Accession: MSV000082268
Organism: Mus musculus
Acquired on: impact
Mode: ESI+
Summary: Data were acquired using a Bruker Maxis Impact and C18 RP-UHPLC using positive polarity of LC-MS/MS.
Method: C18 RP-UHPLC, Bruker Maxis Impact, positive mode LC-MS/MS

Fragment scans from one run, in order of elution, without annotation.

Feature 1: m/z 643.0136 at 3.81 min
70.065:9 86.095:23 101.070:13 129.099:13 136.073:100 137.076:12 155.078:38 159.088:11 175.115:20 181.093:12 183.145:34 211.139:26 228.129:8 240.164:13 249.154:64 250.158:13 256.139:11 266.108:18 268.160:27 277.149:21 283.135:8 292.124:12 310.208:12 339.233:9 351.197:36 352.197:8 367.228:9 368.223:9 379.191:15 399.158:9 405.207:9 450.262:9 464.744:24 465.247:14 478.259:10 530.330:23

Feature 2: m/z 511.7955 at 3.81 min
70.066:24 72.080:16 86.095:54 110.067:17 112.086:19 115.084:12 116.069:16 120.079:19 129.099:15 136.073:99 185.162:99 217.131:10 233.124:100 234.124:22 235.139:34 239.146:24 245.113:33 261.118:64 262.122:12 263.131:12 275.141:16 295.161:18 321.149:12 338.174:10 342.175:15 360.186:14 402.205:24 403.208:12 405.723:52 406.224:30 419.232:17 434.230:30 437.244:13 451.260:19 455.255:15 499.259:15

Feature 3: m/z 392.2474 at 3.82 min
86.096:16 120.078:100 121.082:9 233.160:16 245.181:5

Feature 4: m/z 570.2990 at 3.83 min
70.065:8 84.080:4 120.079:100 121.082:8 129.100:22 133.059:5 141.100:14 169.093:19 186.120:11 199.104:19 201.119:3 217.129:33 218.130:5 219.145:59 220.148:10 227.098:37 228.102:5 229.112:4 240.128:11 245.124:15 247.139:28 248.142:5 315.160:4 316.160:5 318.175:4 326.164:17 333.186:5 360.217:5 374.165:5 441.207:5 443.251:3 445.238:4 462.226:5 473.228:4 525.251:7 525.751:6

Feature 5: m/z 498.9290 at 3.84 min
70.064:15 84.043:8 84.080:8 86.095:22 102.053:11 110.070:14 115.085:8 120.078:100 121.080:6 129.099:38 136.073:8 141.098:12 144.098:7 146.114:10 157.101:6 169.094:15 186.121:18 198.120:6 199.105:17 217.130:24 219.145:32 226.114:15 226.152:8 227.099:29 231.119:23 244.086:9 245.123:8 247.139:13 266.118:7 272.122:9 272.157:6 315.162:6 326.164:10 475.280:9 488.793:7 491.310:9

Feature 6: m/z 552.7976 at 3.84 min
70.065:17 86.095:4 120.079:7 129.100:6 133.057:10 136.073:43 137.076:3 155.078:34 156.082:4 183.145:25 184.149:4 211.137:3 213.082:20 217.128:28 218.139:5 227.099:6 230.109:100 231.113:12 233.124:4 235.139:25 236.142:4 240.166:8 245.123:22 246.129:3 252.129:18 263.135:10 302.146:4 337.218:46 338.219:8 360.185:5 365.212:27 366.214:5 399.196:12 464.278:3 484.281:6 512.274:4

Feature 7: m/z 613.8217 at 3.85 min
70.065:8 72.080:7 86.096:10 110.070:5 120.078:20 129.100:6 136.073:36 155.078:16 156.073:37 173.125:86 174.129:8 183.145:13 201.119:100 202.122:14 217.130:30 218.133:5 219.145:9 226.113:5 235.143:10 240.168:6 245.124:16 252.131:12 261.120:6 263.135:7 300.186:35 301.189:6 337.218:30 338.219:8 365.211:21 366.209:19 382.703:6 383.213:5 423.226:16 464.230:6 520.279:79 521.281:28

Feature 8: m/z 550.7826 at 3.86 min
70.065:20 86.096:7 110.069:4 115.085:4 120.078:4 127.083:4 129.098:8 133.059:9 136.073:45 137.076:4 155.079:37 156.080:3 183.146:33 184.152:3 213.083:15 217.129:25 218.133:5 230.109:100 231.113:12 235.139:21 236.142:5 240.166:10 245.123:21 252.130:19 263.133:13 264.135:3 268.162:5 337.218:43 338.223:10 360.187:5 365.212:24 366.216:6 399.194:11 435.263:4 484.286:4 512.274:3

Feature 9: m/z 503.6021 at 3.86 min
70.064:12 84.043:6 84.079:11 86.095:17 110.070:12 120.079:100 121.082:13 129.100:33 136.072:10 141.098:15 144.100:6 161.126:7 166.059:6 169.095:14 169.130:6 183.110:7 185.122:5 186.120:12 199.104:12 200.136:16 201.121:7 217.130:22 219.144:36 220.148:5 227.098:26 228.130:7 231.120:24 240.132:6 245.122:8 247.139:21 248.143:6 266.153:8 272.155:13 326.165:13 435.269:6 475.281:12

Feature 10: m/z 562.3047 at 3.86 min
72.079:5 84.044:7 84.080:6 86.096:11 101.069:8 118.086:9 119.048:4 120.079:38 121.082:4 129.100:25 136.073:100 137.076:9 183.146:19 185.161:4 200.134:4 207.110:6 211.139:12 217.127:8 226.114:8 227.100:4 235.107:7 235.138:7 244.127:10 245.128:4 247.103:8 249.156:4 264.127:5 281.145:14 331.156:4 339.197:11 350.131:6 444.246:7 463.246:4 478.221:5 519.791:4 533.790:5

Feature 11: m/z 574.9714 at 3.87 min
70.065:6 120.079:100 121.082:11 129.100:28 141.100:17 147.073:14 169.094:17 186.120:13 199.104:18 201.118:4 217.130:34 218.132:5 219.145:67 220.149:10 227.098:40 228.101:4 229.111:4 240.130:11 245.124:15 246.136:6 247.140:29 248.143:6 316.158:5 318.175:4 326.164:17 327.168:4 333.185:6 374.165:7 374.232:4 443.256:4 445.241:3 462.227:6 468.918:4 471.216:4 473.234:4 542.318:3

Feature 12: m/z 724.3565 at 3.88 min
86.095:23 120.078:11 132.099:16 169.130:54 173.125:10 187.141:17 197.125:50 198.084:10 201.119:8 215.135:21 216.094:13 217.129:16 231.097:8 233.145:100 234.148:11 245.124:15 285.114:16 302.164:8 326.165:61 327.166:19 328.160:13 346.170:16 391.682:12 423.216:11 439.191:9 444.206:10 457.199:13 475.210:21 542.741:23 543.243:19 551.745:15 552.248:10 570.282:18 658.810:12 659.311:11 671.328:14
